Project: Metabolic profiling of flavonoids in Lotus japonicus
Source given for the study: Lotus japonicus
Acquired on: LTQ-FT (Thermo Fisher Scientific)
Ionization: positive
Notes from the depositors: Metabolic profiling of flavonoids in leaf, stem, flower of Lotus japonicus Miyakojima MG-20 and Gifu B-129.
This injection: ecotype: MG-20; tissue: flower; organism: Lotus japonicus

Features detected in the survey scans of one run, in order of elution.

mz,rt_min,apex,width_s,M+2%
458.343,41.00,1.3e4,16,-
297.583,41.00,1.2e4,9,-
458.087,41.00,8.1e3,14,-
919.163,41.04,2.6e4,23,-
692.116,41.04,1.7e4,14,-
346.067,41.04,1.4e4,14,-
449.128,41.04,8.7e3,23,-
378.029,41.08,1.9e4,9,-
493.134,41.08,1.9e4,11,-
775.109,41.08,1.5e4,21,-
922.170,41.08,1.3e4,18,-
305.570,41.08,1.1e4,12,-
1058.385,41.08,1.0e4,36,-
460.098,41.08,7.5e3,16,-
1123.777,41.08,6.6e3,26,-
577.119,41.12,2.7e4,39,-
260.113,41.12,1.7e4,26,-
676.188,41.12,1.6e4,12,-
488.595,41.12,1.0e4,23,-
1034.465,41.16,9.7e3,19,-
607.166,41.16,8.6e3,9,-
449.065,41.16,6.9e3,23,-
405.709,41.16,6.5e3,43,-
1122.501,41.19,2.3e4,31,-
374.899,41.19,1.7e4,33,-
561.863,41.19,6.3e3,9,-
599.102,41.19,5.8e3,12,-
270.140,41.19,5.4e3,12,-
647.159,41.23,3.1e4,12,-
377.042,41.23,2.9e4,49,-
294.264,41.23,1.9e4,12,-
610.271,41.23,1.1e4,14,-
225.058,41.23,6.9e3,23,-
625.176,41.27,2.2e4,17,-
794.878,41.27,7.4e3,26,-
1090.475,41.27,7.1e3,14,-
554.244,41.31,7.4e3,17,-
1120.688,41.31,4.7e3,12,-
649.268,41.35,1.8e4,7,-
494.333,41.35,1.6e4,14,-
